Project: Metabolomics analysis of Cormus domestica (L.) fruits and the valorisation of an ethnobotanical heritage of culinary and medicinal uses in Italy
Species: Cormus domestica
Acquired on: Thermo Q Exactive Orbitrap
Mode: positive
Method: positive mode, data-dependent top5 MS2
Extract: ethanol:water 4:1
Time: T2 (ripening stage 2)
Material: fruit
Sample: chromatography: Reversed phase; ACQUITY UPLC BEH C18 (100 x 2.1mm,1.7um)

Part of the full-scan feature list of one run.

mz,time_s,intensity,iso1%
159.9689,3,2.5e6,-
113.9635,3,2.1e6,-
161.9693,3,1.7e6,-
116.9717,3,1.0e6,-
98.9840,3,9.1e5,-
163.9648,3,6.3e5,-
172.9922,4,1.7e6,-
183.0861,5,3.9e6,-
163.0599,5,3.0e6,-
99.0803,5,9.9e5,-
99.0439,5,2.9e6,-
113.0231,6,1.2e6,-
103.0388,9,2.4e6,4
109.0283,9,1.7e6,-
84.9595,13,3.1e6,-
101.0596,13,7.2e5,-
130.1589,16,4.7e6,-
113.0595,16,7.4e5,-
129.0520,17,4.5e6,-
139.0388,18,6.0e5,-
85.0283,20,5.3e6,-
150.9686,20,3.9e6,-
158.9630,20,3.1e6,-
160.9597,20,1.8e6,-
139.9528,20,1.5e6,-
198.0970,20,1.4e6,-
157.9633,20,1.2e6,-
148.9531,20,1.2e6,-
112.9657,20,1.0e6,-
174.9753,20,9.8e5,-
176.9743,20,6.6e5,-
97.0283,20,3.5e6,-
118.0861,21,6.3e6,6
102.1276,21,3.4e6,-
104.9632,21,2.7e6,-
122.0962,21,2.3e6,-
140.0680,21,1.5e6,-
118.9788,21,1.2e6,-
136.9530,21,1.1e6,-
175.9849,21,1.0e6,-
122.9739,21,8.7e5,-
90.9475,21,7.9e5,-
136.9894,21,7.3e5,-
125.0387,22,2.9e6,-
164.9843,22,2.2e6,-
173.9846,22,1.4e6,-
139.0180,22,1.2e6,-
111.0231,23,2.6e6,-
93.0125,23,8.1e5,-
151.0350,24,5.5e6,-
191.0224,24,1.5e6,-
129.9791,24,9.8e5,-
106.9630,24,7.1e6,-
165.0606,24,7.0e6,-
179.0398,24,7.0e6,-
161.0293,24,6.6e6,-
156.0139,24,6.6e6,-
231.0347,24,6.0e6,-
160.0453,24,5.7e6,-
181.0017,24,5.5e6,-
265.0229,24,5.1e6,-
119.0233,24,4.8e6,-
88.9524,24,4.0e6,-
138.9913,24,3.9e6,-
182.9621,24,3.7e6,-
286.9582,24,3.4e6,-
144.9806,24,3.3e6,-
138.9890,24,2.5e6,-
177.0067,24,2.4e6,-
124.9735,24,2.4e6,-
250.9741,24,1.8e6,-
92.0247,24,1.8e6,-
251.0611,24,1.3e6,-
174.9913,24,1.2e6,-
153.0332,24,1.1e6,-
152.9686,24,1.1e6,-
181.9788,24,8.1e5,-
188.1756,25,2.9e6,-
130.0861,25,2.1e6,-
175.1187,26,3.6e6,-
156.0419,27,6.3e6,-
217.0108,27,1.7e6,-
133.0606,28,6.5e6,-
122.0810,28,3.8e6,-
86.0599,28,3.2e6,-
203.0315,28,2.0e6,-
189.0158,28,1.5e6,-
91.4602,28,7.1e5,-
293.0631,29,5.0e6,-
286.0919,29,4.9e6,-
451.1443,29,3.8e6,-
129.0655,29,3.1e6,-
469.1548,29,3.0e6,-
194.1021,29,1.6e6,-
346.1425,29,1.6e6,-
296.1338,29,7.0e6,-
169.0493,29,6.8e6,-
187.0599,29,6.6e6,12
278.1232,29,6.4e6,-
164.0916,29,5.3e6,-
291.1070,29,5.2e6,-
193.0493,29,5.1e6,-
114.0913,29,4.6e6,-
118.0747,29,4.5e6,-
649.2181,29,4.3e6,32
291.1297,29,4.3e6,-
256.0813,29,4.2e6,-
191.1023,29,4.0e6,-
117.0675,29,3.9e6,-
205.1181,29,3.8e6,-
124.0392,29,3.8e6,-
414.1600,29,3.7e6,-
225.0754,29,3.6e6,-
162.1123,29,3.4e6,-
246.0606,29,3.4e6,-
229.0815,29,3.4e6,-
235.0598,29,3.3e6,-
337.0527,29,3.2e6,-
236.1125,29,3.1e6,-
277.0910,29,2.9e6,-
201.0756,29,2.8e6,-
135.0438,29,2.8e6,-
490.1762,29,2.4e6,-
207.0650,29,2.4e6,-
88.0392,29,2.4e6,-
432.1708,29,2.4e6,-
273.0967,29,2.2e6,-
178.1071,29,2.2e6,-
215.0311,29,2.1e6,-
339.1290,29,2.0e6,-
327.1287,29,2.0e6,-
386.1654,29,1.9e6,-
370.1701,29,1.7e6,-
179.0701,29,1.5e6,-
177.0543,29,1.4e6,-
321.1175,29,1.3e6,-
255.0862,29,1.3e6,-
186.0759,30,7.1e6,-
189.1231,30,6.5e6,-
167.0370,30,6.0e6,-
305.0862,30,6.0e6,-
151.0387,30,5.8e6,-
202.1071,30,5.2e6,-
192.0863,30,4.9e6,-
144.0653,30,4.7e6,-
188.1278,30,4.7e6,-
152.0704,30,4.3e6,-
280.1025,30,4.1e6,-
158.0810,30,4.0e6,-
172.0965,30,3.9e6,-
210.0794,30,3.1e6,-
250.0918,30,3.1e6,-
190.1071,30,2.9e6,-
335.0733,30,2.8e6,-
310.1129,30,2.7e6,-
142.0861,30,2.7e6,-
208.1178,30,2.4e6,-
220.0813,30,2.4e6,-
243.0496,30,2.2e6,-
232.1176,30,2.2e6,-
224.1126,30,2.0e6,-
216.0865,30,1.9e6,-
248.1126,30,1.8e6,-
337.1119,30,1.8e6,-
192.1230,30,1.7e6,-
303.1074,30,1.7e6,-
200.0914,30,1.6e6,-
276.1438,30,1.4e6,-
146.0447,30,1.3e6,-
310.1494,30,1.3e6,-
337.0760,30,1.3e6,-
107.0490,30,1.2e6,-
264.1078,30,1.1e6,-
208.0814,30,1.1e6,-
190.0708,30,1.0e6,-
156.0652,30,1.0e6,-
173.0556,30,9.5e5,-
106.0497,31,7.0e6,-
71.0490,31,5.9e6,-
153.0755,31,5.0e6,-
153.0544,31,4.9e6,-
504.1919,31,4.6e6,-
234.0969,31,4.2e6,-
112.9997,31,4.2e6,-
200.1125,31,3.4e6,-
243.0860,31,3.2e6,-
235.0809,31,3.1e6,-
121.0394,31,3.1e6,-
70.0367,31,2.7e6,-
225.0155,31,2.6e6,-
197.1017,31,2.6e6,-
75.0439,31,2.6e6,-
173.0441,31,2.6e6,-
178.0707,31,2.3e6,-
82.0650,31,2.3e6,-
84.0806,31,2.3e6,-
262.1284,31,2.2e6,-
350.1442,31,2.1e6,-
102.0548,31,1.9e6,-
195.0051,31,1.8e6,-
175.0709,31,1.7e6,-
126.0548,31,1.6e6,-
114.0548,31,1.5e6,-
250.1283,31,1.5e6,-
173.0209,31,1.3e6,-
441.0999,31,7.9e5,-
220.1177,32,7.2e6,-
189.0757,32,7.0e6,-
72.0806,32,6.4e6,-
280.1389,32,5.4e6,-
207.0861,32,5.3e6,-
123.0439,32,5.1e6,-
228.1439,32,4.9e6,-
105.0545,32,4.9e6,-
300.1652,32,4.7e6,-
171.0649,32,4.4e6,-
162.0758,32,4.3e6,-
135.0650,32,4.2e6,-
223.0809,32,4.2e6,-
143.0700,32,4.1e6,-
131.0337,32,3.7e6,-
460.2022,32,3.7e6,-
274.0920,32,3.5e6,-
191.0547,32,3.5e6,-
125.0596,32,3.2e6,-
385.1316,32,2.6e6,-
202.0707,32,2.4e6,-
212.1125,32,2.4e6,-
141.0180,32,2.4e6,-
195.0860,32,2.3e6,-
689.2102,32,2.0e6,-
197.0806,32,1.8e6,-
291.0837,32,1.7e6,-
168.0653,32,1.7e6,-
123.0650,32,1.6e6,-
324.1287,32,1.6e6,-
312.1287,32,1.4e6,-
251.0759,32,1.4e6,-
149.0806,32,1.3e6,-
215.0912,32,1.2e6,-
291.0474,32,9.7e5,-
125.0232,32,6.6e6,-
388.1810,32,6.2e6,-
522.2024,32,4.2e6,-
173.0808,32,3.6e6,-
155.0701,32,2.3e6,-
343.1233,32,2.3e6,-
71.0126,32,2.2e6,-
155.0337,32,2.1e6,-
137.0596,32,1.7e6,-
131.0102,32,1.6e6,-
253.0914,32,1.3e6,-
393.1362,32,1.2e6,-
237.0966,32,1.1e6,-
176.0551,32,1.1e6,-
74.0599,32,1.0e6,-
293.0865,32,8.9e5,-
137.0807,33,6.2e6,-
173.0446,33,2.1e6,-
119.0337,33,1.6e6,-
95.0490,33,1.6e6,-
151.0964,33,8.3e5,-
228.1073,33,7.6e5,-
233.0627,34,6.6e6,-
321.0790,34,4.2e6,-
191.0912,34,3.7e6,-
148.0425,34,2.5e6,-
123.0551,34,2.4e6,-
316.1237,34,2.3e6,-
256.1388,34,1.9e6,-
192.0501,34,1.5e6,-
256.1024,34,1.4e6,-
344.1548,34,1.4e6,-
245.1284,34,1.3e6,-
117.0228,34,1.2e6,-
196.0815,34,1.1e6,-
211.1439,34,1.1e6,-
221.0653,34,9.7e5,-
162.0396,34,8.1e5,-
330.1392,34,3.6e6,-
335.0946,34,3.2e6,-
135.0286,34,2.8e6,-
152.0550,34,2.6e6,-
172.9844,34,1.2e6,-
117.0181,34,9.5e5,-
99.0075,34,8.4e5,-
296.0973,34,8.3e5,-
128.1067,34,8.0e5,-
103.0752,34,7.9e5,-
114.0266,34,7.5e5,-
130.0497,35,6.8e6,-
174.1123,35,3.8e6,-
240.1075,35,3.2e6,-
492.1918,35,3.1e6,-
240.1438,35,2.8e6,-
326.1807,35,2.6e6,-
321.9616,35,2.6e6,-
219.0836,35,2.6e6,-
238.0918,35,2.5e6,-
176.1280,35,1.9e6,-
152.0471,35,1.8e6,-
287.0758,35,1.7e6,-
293.0083,35,1.7e6,-
411.1470,35,1.5e6,-
170.0420,35,1.5e6,-
662.2134,35,1.4e6,-
368.0034,35,1.3e6,-
300.1286,35,1.2e6,-
177.0229,35,1.2e6,-
340.1233,35,1.2e6,-
231.0474,35,1.1e6,-
277.9717,35,1.1e6,-
667.1684,35,1.1e6,-
233.0420,35,9.8e5,-
322.9700,35,9.6e5,-
231.0264,35,9.4e5,-
404.1762,35,7.1e5,-
226.0917,35,7.0e5,-
107.0701,36,4.9e6,-
268.1388,36,3.6e6,-
238.1282,36,3.1e6,-
270.1545,36,1.5e6,-
306.9970,36,1.2e6,-
314.1806,36,9.8e5,-
379.9670,36,8.8e5,-
294.0032,36,8.6e5,-
259.1285,36,6.3e5,-
342.1755,36,6.1e5,-
497.1473,37,7.0e6,19
409.1313,37,2.0e6,-
187.0603,37,3.5e6,-
201.0366,37,1.4e6,-
186.0452,37,8.1e5,-
286.1494,37,6.0e5,-
291.1048,38,6.9e6,-
283.2631,38,1.2e6,-
255.2317,38,1.1e6,-
372.1134,38,9.6e5,-
145.0557,38,8.6e5,-
148.0389,38,7.5e5,-
219.0861,38,7.1e5,-
351.0712,38,6.5e5,-
161.0120,39,2.7e6,-
176.9843,39,2.4e6,-
184.9785,39,1.7e6,-
145.0346,39,8.9e5,-
186.9753,39,8.4e5,-
185.0285,39,7.4e5,-
205.0705,40,4.6e6,-
123.0473,40,4.1e6,-
377.0686,40,1.8e6,-
349.1103,40,1.3e6,-
426.0087,40,1.0e6,42
105.0367,40,9.4e5,-
145.0294,40,8.2e5,-
242.9899,40,8.1e5,-
120.0654,40,6.9e5,-
163.1227,40,6.7e5,-
178.9847,40,6.6e5,-
169.0130,40,2.3e6,-
303.0685,40,1.1e6,-
187.0236,40,9.4e5,-
206.0659,40,9.4e5,-
206.0260,40,7.8e5,-
425.0864,40,6.1e5,-
184.0577,40,6.0e5,-
111.0076,41,6.0e6,-
410.0503,41,1.4e6,-
310.0731,41,7.5e5,-
462.0426,41,7.0e5,-
423.1107,42,6.3e6,15
157.0131,42,5.1e6,10
230.9900,42,4.5e6,-
407.0431,42,4.0e6,10
437.9725,42,1.9e6,-
455.0479,42,1.7e6,-
220.0413,42,1.7e6,-
171.0287,42,1.6e6,-
454.0401,42,1.4e6,-
324.0888,42,1.1e6,-
316.0551,42,1.1e6,-
212.0075,42,1.0e6,-
445.0455,42,9.9e5,-
409.0190,42,9.5e5,-
463.0423,42,8.5e5,-
344.0907,42,6.8e5,-
241.1544,43,3.9e6,16
164.0540,43,1.4e6,-
314.1444,43,1.3e6,-
176.0552,43,1.1e6,-
457.0483,43,8.4e5,-
348.1287,43,7.8e5,-
276.9865,43,6.8e5,-
116.0527,43,6.7e5,-
256.1289,43,6.5e5,-
319.0999,44,6.6e6,12
273.0216,44,4.9e6,9
121.0395,44,3.4e6,-
268.0662,44,2.5e6,-
228.0840,44,2.4e6,-
